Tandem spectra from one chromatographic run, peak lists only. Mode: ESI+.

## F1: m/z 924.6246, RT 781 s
strong (>30%): 532.2963 922.0062 923.0170

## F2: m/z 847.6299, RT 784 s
strong (>30%): 164.9910 217.1529 325.2752 463.3034 468.3572

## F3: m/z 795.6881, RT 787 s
strong (>30%): 409.3290 410.3306
medium (5-30%): 184.0758 362.3027 538.5055
weak (<5%): 238.2493 337.2644 363.3178 409.2587 411.3267

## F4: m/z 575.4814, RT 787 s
strong (>30%): 109.1024 119.0864 147.1169 161.1332 277.2172 295.2264
medium (5-30%): 107.0862 165.1280 263.2372 278.2216

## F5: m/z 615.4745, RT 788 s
strong (>30%): 335.2195
medium (5-30%): 317.2073 333.2019 335.1513 336.2225 337.2269 339.2489 558.0232 597.4505 613.4439

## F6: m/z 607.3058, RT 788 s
strong (>30%): 547.2694 548.2737
medium (5-30%): 250.1136 277.2154 447.2162 460.2206 461.2401 487.2404 605.4010 605.4907

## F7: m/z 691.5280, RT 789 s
strong (>30%): 353.2294 409.2556
medium (5-30%): 147.1166 269.1410 339.2904 355.2612 356.2622 357.1638 410.2577 689.4960

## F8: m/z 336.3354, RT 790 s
strong (>30%): 98.0606
medium (5-30%): 100.0779 140.1077 154.1269 169.1424 182.1557 196.1673 224.2000

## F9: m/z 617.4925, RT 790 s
strong (>30%): 335.2191 540.0050 615.4582
medium (5-30%): 317.2075 336.2191 337.2388 393.9645 475.9942 477.9879 558.0176

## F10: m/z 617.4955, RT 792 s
strong (>30%): 477.9972 540.0082 558.0203
medium (5-30%): 289.9423 335.2231 393.9657 415.9764 455.9883 476.0039 615.4498

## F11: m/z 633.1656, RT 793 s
strong (>30%): 224.0663 225.0688 285.0122 287.0066 300.0611 301.0626 355.0694 356.0669 357.0719 358.0671

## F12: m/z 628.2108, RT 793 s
strong (>30%): 223.0656 225.0464 285.0124 299.0646 355.0712 356.0724
medium (5-30%): 300.0627 357.0668 359.0334 371.1021

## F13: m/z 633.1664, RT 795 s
strong (>30%): 223.0639 224.0658 225.0604 227.0417 287.0083 299.0641 301.0631 356.0722 357.0700 358.0687

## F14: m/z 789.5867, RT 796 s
strong (>30%): 184.0751 415.2831
medium (5-30%): 185.0758 357.2845 358.2869 397.2731 398.2758 416.2844
weak (<5%): 186.0833 359.2863

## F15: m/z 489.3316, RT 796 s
strong (>30%): 429.2943 430.3024
medium (5-30%): 107.0868 121.1037 135.1178 161.1292 175.1500 205.1908 231.2121 429.1905

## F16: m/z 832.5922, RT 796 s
strong (>30%): 313.2742
medium (5-30%): 262.2535 280.2653 314.2773 360.2298 404.3152 422.3287 654.4888 672.4990 673.5024

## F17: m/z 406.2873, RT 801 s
strong (>30%): 126.0388
medium (5-30%): 142.9988 157.0185 179.1043 184.0777 185.0115 189.0040 199.0283 213.0413 347.1631

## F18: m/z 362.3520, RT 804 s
strong (>30%): 91.0573 96.0465 109.0502 110.0589 151.1135 154.1047 154.1240 168.9605 306.2772 334.3479

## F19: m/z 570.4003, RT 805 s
strong (>30%): 182.0513 194.0513 196.0640 250.1142
medium (5-30%): 183.0508 284.2971 502.3236 503.3297 514.3214 568.5668

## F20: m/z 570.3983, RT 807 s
strong (>30%): 182.0510 196.0669 250.1129
medium (5-30%): 183.0535 194.0507 251.1220 311.2925 502.3188 503.3303 514.3203

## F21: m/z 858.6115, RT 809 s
strong (>30%): 262.2535 339.2900 698.5075
medium (5-30%): 280.2654 340.2921 360.2333 422.3252 423.3231 680.4968 699.5165

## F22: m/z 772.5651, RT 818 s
strong (>30%): 362.3045
medium (5-30%): 142.0866 184.0742 313.2733 363.3074 364.3029 460.2854
weak (<5%): 284.0136 347.2587 380.3120

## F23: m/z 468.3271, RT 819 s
strong (>30%): 450.2986 451.2989
medium (5-30%): 163.1068 184.0759 202.0875 228.0653 228.1008 246.0769 452.3131
weak (<5%): 136.0443

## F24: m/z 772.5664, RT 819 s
strong (>30%): 362.3065
medium (5-30%): 142.0880 184.0747 313.2711 363.3070
weak (<5%): 314.2808 347.2455 380.3126

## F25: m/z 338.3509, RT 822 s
strong (>30%): 93.0703 95.0864 97.1007 100.0766 107.0866 111.0811 114.0921 121.1017 125.0965 135.1179

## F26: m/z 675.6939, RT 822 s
strong (>30%): 184.0748 321.3173 338.3423
medium (5-30%): 121.1012 149.1344 212.2030 254.2480 303.3057 322.3148 339.3422

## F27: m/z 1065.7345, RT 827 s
strong (>30%): 204.0886 264.2689 520.5052
medium (5-30%): 126.0550 168.0649 186.0769 265.2672 282.2815 502.4897 521.5100

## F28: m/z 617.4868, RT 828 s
strong (>30%): 335.2177 477.9916 540.0076 558.0242
medium (5-30%): 331.9573 337.2326 339.2515 393.9686 413.9693 475.9955

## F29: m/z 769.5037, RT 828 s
strong (>30%): 184.0740 362.3045 491.2604
medium (5-30%): 215.1877 313.2805 347.2582 363.3112 492.2697 519.2929 659.5246

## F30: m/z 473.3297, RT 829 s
strong (>30%): 305.1296 361.1946
medium (5-30%): 249.0692 250.0730 306.1294 362.1934 363.1709 417.2534 471.3286
weak (<5%): 207.1454

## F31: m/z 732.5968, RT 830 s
strong (>30%): 339.2696 414.3013
medium (5-30%): 158.0817 184.0740 211.1474 215.1800 229.1609 321.2550 340.2698 415.3031

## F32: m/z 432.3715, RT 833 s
strong (>30%): 191.1077
medium (5-30%): 135.0825 151.0768 152.0826 164.0838 177.0927 189.0928 192.1116
weak (<5%): 163.1150 165.0862

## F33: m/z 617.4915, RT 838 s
strong (>30%): 335.2184 339.2496 393.9664 477.9951 540.0037
medium (5-30%): 331.9504 351.9635 415.9785 455.9859 558.0217

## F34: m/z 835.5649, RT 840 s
strong (>30%): 575.5028 576.5044
medium (5-30%): 184.0734 238.2513 263.2368 313.2761 339.2882 340.2777 577.5070 674.5118

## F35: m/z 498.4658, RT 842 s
strong (>30%): 208.2063
medium (5-30%): 196.2070 197.2081 209.2105 226.2196

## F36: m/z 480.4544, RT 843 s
strong (>30%): 208.2067
medium (5-30%): 151.1473 196.2059 209.2098 226.2119
weak (<5%): 109.0912 111.0802 149.1682 172.2021 329.1549

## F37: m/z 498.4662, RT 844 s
strong (>30%): 208.2066
medium (5-30%): 196.2077 209.2099 226.2177
weak (<5%): 197.2086

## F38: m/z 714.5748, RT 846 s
strong (>30%): 262.2533
medium (5-30%): 250.2540 263.2570 280.2628 504.4793 516.4753 517.4783 518.4879 534.4909
weak (<5%): 435.2702

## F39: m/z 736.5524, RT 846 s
strong (>30%): 184.0716 264.2726 265.2665 282.2767 300.2848 554.5183 555.5253
medium (5-30%): 95.0855 283.2799 314.2667

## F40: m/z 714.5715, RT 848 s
strong (>30%): 262.2536
medium (5-30%): 250.2544 263.2573 280.2644 516.4765 517.4819 534.4893
weak (<5%): 245.2276 272.2589 518.4918

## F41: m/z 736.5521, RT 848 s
strong (>30%): 175.1146 184.0723 264.2658 282.2793 482.3015 536.4985 554.5129 556.4839 572.5206 734.5494

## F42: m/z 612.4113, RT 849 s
strong (>30%): 182.0504
medium (5-30%): 183.0537 184.0464 194.0511 196.0649 250.1128 544.3296 545.3271 556.3269 557.3365

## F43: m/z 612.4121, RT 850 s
strong (>30%): 182.0506 544.3320
medium (5-30%): 183.0517 194.0532 196.0655 250.1126 251.1138 545.3345 556.3299 557.3344

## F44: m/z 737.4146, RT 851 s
strong (>30%): 342.2806
medium (5-30%): 286.0272 288.0210 318.0513 343.2806 346.0826 705.3683 706.3848 707.3738
weak (<5%): 306.2767

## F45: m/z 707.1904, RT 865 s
strong (>30%): 112.9990 134.9850 184.0695 226.0493 287.0068 288.0041 301.0617 357.0646 595.4728 596.4794

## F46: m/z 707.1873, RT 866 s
strong (>30%): 223.0646 261.2216 285.0123 299.0657 355.0717 356.0728 357.0709 359.0303 361.0206 595.4728

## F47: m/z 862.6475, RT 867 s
strong (>30%): 264.2693 520.5079
medium (5-30%): 252.2693 265.2716 282.2800 502.4958 521.5107 844.6122
weak (<5%): 283.2819 490.4966

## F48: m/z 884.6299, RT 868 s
strong (>30%): 494.3266 495.3283
medium (5-30%): 323.2724 341.2839 357.2777
weak (<5%): 236.0921 358.2838 492.3182 850.5973

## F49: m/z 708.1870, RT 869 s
strong (>30%): 133.1013 261.2196 300.0510 335.2608 358.0671 595.4716 596.4804 597.4784
medium (5-30%): 135.1165 299.0646

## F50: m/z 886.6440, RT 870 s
strong (>30%): 494.3276 884.6089
medium (5-30%): 341.2825 357.2801 495.3272 496.3343
weak (<5%): 323.2749 850.5956

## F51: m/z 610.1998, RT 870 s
strong (>30%): 167.0599 239.0978 285.0102 299.0620 355.0721 356.0691 418.9935
medium (5-30%): 240.1001 303.0208 344.9773

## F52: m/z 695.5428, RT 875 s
strong (>30%): 155.0202 159.1164 190.9084 201.1672 323.2646 395.2560 693.4124 693.4943 693.6206

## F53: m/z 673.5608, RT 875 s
strong (>30%): 309.2581 337.2529 355.2627 356.2673
medium (5-30%): 215.1817 227.1421 245.1537 310.2629 338.2548 357.2740

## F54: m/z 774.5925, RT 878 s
strong (>30%): 184.0757 313.2739 314.2780 364.3221
medium (5-30%): 154.9921 216.0648 313.2253 365.3181 478.2878 496.3070

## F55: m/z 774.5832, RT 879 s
strong (>30%): 184.0752 313.2733 364.3209
medium (5-30%): 258.0811 314.2794 365.3228 436.2782 454.2970 478.3046 496.3023

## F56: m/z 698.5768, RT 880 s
strong (>30%): 184.0749 262.2543
medium (5-30%): 109.1005 179.1430 250.2520 263.2581 280.2639 401.2669 695.5130 696.5236

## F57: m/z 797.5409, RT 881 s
strong (>30%): 184.0755 519.2923
medium (5-30%): 185.0812 339.2965 433.2457 434.2357 476.2601 520.2965 629.4753 795.5621

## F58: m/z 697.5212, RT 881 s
strong (>30%): 262.2531 401.2660
medium (5-30%): 184.0748 263.2567 280.2651 281.2729 319.2238 402.2692 518.4910 695.5289

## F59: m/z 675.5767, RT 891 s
strong (>30%): 357.2787
medium (5-30%): 184.0752 215.1780 221.1505 243.2067 247.1716 247.2404 265.2556 339.2744 358.2834

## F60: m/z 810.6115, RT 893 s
strong (>30%): 184.0746 492.3082
medium (5-30%): 236.0937 321.2593 339.2698 340.2749 396.2132 493.3148 494.3135
weak (<5%): 243.1799

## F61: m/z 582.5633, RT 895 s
strong (>30%): 264.2697 265.2755 558.0173
medium (5-30%): 205.1969 252.2683 253.2697 282.2881 393.9715 529.4829 564.5333

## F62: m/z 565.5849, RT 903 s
strong (>30%): 282.2794 310.3094
medium (5-30%): 281.2947 283.2833 299.3053 309.3247 311.3130 327.3374
weak (<5%): 300.3073 328.3405

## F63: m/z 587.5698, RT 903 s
strong (>30%): 558.0176 586.0479
medium (5-30%): 186.1059 393.9673 476.0087 557.9407 559.0217 585.4597

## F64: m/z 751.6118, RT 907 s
strong (>30%): 357.2778 709.3801 710.3856 711.3836
medium (5-30%): 195.0667 342.2796 345.1675 347.1837 358.2911 712.3793

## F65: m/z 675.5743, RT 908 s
strong (>30%): 357.2784
medium (5-30%): 195.1390 215.1815 247.1709 261.1859 265.2529 275.2013 311.2746 339.2678 358.2816

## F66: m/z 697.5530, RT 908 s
strong (>30%): 158.0779 161.1333 323.2555 414.2991 415.2982
medium (5-30%): 184.0710 200.1315 321.2571 397.2766 401.2660

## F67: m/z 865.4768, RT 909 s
strong (>30%): 697.5349 698.5419
medium (5-30%): 323.2497 698.4728 699.5346
weak (<5%): 157.1198 265.2650 397.2693

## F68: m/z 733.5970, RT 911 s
strong (>30%): 357.2791 359.2923
medium (5-30%): 149.1324 163.1506 189.1680 195.1376 215.1819 263.2043 358.2841 360.2996

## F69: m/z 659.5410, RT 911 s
strong (>30%): 359.2545
medium (5-30%): 323.2572 357.2723 358.2847 360.2616 361.2678 622.0287
weak (<5%): 324.2469 554.2328 599.4939

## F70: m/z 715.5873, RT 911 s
strong (>30%): 357.2774 359.2958
medium (5-30%): 121.1000 149.1324 163.1485 195.1367 323.2706 341.2817 358.2802 360.3010

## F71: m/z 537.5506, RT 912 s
strong (>30%): 282.2795
medium (5-30%): 281.2959 283.2818 299.3056

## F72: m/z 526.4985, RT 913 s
strong (>30%): 236.2391
medium (5-30%): 107.0893 224.2400 225.2433 237.2418 254.2501 272.2602
weak (<5%): 135.1143 190.8995 255.2535

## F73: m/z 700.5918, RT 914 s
strong (>30%): 264.2693
medium (5-30%): 184.0711 252.2687 265.2726 282.2792 520.5101
weak (<5%): 266.2746 283.2827 682.5590

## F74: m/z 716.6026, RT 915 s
strong (>30%): 323.2736 341.2847 416.3157
medium (5-30%): 158.0777 189.1671 252.1605 265.2531 324.2774 342.2879 417.3207

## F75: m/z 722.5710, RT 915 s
strong (>30%): 107.0907 155.0687 203.0498 261.2193 335.2471 495.2629 595.4771 596.4898 611.4673 612.4786

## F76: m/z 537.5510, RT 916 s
strong (>30%): 282.2798
medium (5-30%): 281.2950 283.2832 299.3065
weak (<5%): 300.3085

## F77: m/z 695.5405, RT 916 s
strong (>30%): 321.2384
medium (5-30%): 109.0658 123.1187 201.1616 250.2460 304.2711 322.2455 401.2133 401.2577 525.2614

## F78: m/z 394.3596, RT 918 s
strong (>30%): 134.0965 322.2477
medium (5-30%): 150.0338 197.2037

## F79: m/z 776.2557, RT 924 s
strong (>30%): 223.0628 285.0134 299.0616 355.0696 356.0694 359.0295 429.0866
medium (5-30%): 184.0738 225.0440 281.0534

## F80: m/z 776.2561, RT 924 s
strong (>30%): 223.0640 299.0630 355.0699 359.0279
medium (5-30%): 225.0450 285.0099 356.0718 360.0306 371.1012 429.0869

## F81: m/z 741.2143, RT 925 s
strong (>30%): 167.0558 225.0435 239.0968 299.0616 359.0304
medium (5-30%): 149.0440 300.0638 344.9781 360.0279 415.0390

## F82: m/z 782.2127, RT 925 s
strong (>30%): 184.0750 361.0286
medium (5-30%): 223.0638 225.0524 299.0605 300.0603 301.0603 355.0730 356.0687 357.0699

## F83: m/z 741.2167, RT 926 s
strong (>30%): 167.0568 225.0442 239.0962 299.0622 359.0290
medium (5-30%): 281.0523 300.0636 344.9771 360.0279 415.0367

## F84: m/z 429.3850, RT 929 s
strong (>30%): 165.0924 177.0928
medium (5-30%): 149.0958 163.1141 166.0937 175.1090 191.1098 205.1248 219.1377 233.1537

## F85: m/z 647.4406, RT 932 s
strong (>30%): 423.1946 479.2268 480.2437 535.3003 536.3183 537.3021 591.3593 592.3503 645.4612
medium (5-30%): 319.2221

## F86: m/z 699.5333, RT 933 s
strong (>30%): 417.2633
medium (5-30%): 184.0721 190.9019 301.2539 313.2693 315.2294 401.2769 418.2662 573.4843 697.4953

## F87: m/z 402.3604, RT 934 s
strong (>30%): 137.0606 138.0668 177.0921
medium (5-30%): 109.0675 136.0549 149.0941 150.0717 163.0743 178.1037 191.1102

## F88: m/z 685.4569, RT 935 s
strong (>30%): 169.0291 573.4828 575.4988 683.5161
medium (5-30%): 247.2388

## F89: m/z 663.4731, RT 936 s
strong (>30%): 439.2027 495.2663 551.3272
medium (5-30%): 383.1438 440.2102 496.2700 497.2706 552.3333 607.3919 608.3936

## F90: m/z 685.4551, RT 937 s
strong (>30%): 79.0422 159.1209 163.1576 169.0272 237.2177 317.2492 339.2819 414.2995 573.4951 575.4980

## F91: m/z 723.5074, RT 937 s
strong (>30%): 495.2665 551.3276 607.3924 663.4537 685.4376
medium (5-30%): 439.2022 496.2711 552.3366 608.3984 664.4548

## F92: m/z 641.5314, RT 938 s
strong (>30%): 145.0607 237.2217 266.2469 294.2447
medium (5-30%): 106.0511 163.0718 219.2088 238.2253 312.2499 381.2766

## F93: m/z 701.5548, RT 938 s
strong (>30%): 401.2674
medium (5-30%): 184.0801 323.2567 341.2456 402.2686 417.2574 522.5286 641.5125 642.5229 699.5005

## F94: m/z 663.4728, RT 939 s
strong (>30%): 439.2035 495.2654 551.3280
medium (5-30%): 383.1400 440.2073 496.2688 552.3320 607.3907 608.3920
weak (<5%): 497.2726

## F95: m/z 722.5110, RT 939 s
strong (>30%): 495.2654 496.2693 551.3284 552.3317 607.3888 608.3934 663.4520
medium (5-30%): 439.2051 664.4576 685.4354

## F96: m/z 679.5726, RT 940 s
strong (>30%): 301.2541 319.2594
medium (5-30%): 113.0605 135.1193 219.2102 302.2556 495.2647 551.3261 607.3894 663.4496

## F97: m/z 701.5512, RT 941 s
strong (>30%): 401.2671
medium (5-30%): 402.2705
weak (<5%): 125.0218 323.2542 403.2748 599.4998

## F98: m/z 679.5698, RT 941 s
strong (>30%): 113.0605 301.2527 319.2616
medium (5-30%): 121.1025 149.1324 219.2119 302.2569 495.2658 551.3259 607.3862

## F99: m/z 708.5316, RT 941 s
strong (>30%): 495.2653 551.3272 552.3311 607.3909 608.3928 663.4590
medium (5-30%): 439.2043 496.2681 595.4722 664.4579

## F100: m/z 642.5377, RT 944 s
strong (>30%): 237.2259 341.2426
medium (5-30%): 149.1302 301.2591 323.2544 324.2622 476.3515

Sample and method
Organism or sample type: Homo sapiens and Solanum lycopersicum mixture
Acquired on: maXis
Serum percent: 50
Material: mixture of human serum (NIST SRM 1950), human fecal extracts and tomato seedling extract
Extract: 70/30 methanol/water, SPE Oasis HLB
Dataset: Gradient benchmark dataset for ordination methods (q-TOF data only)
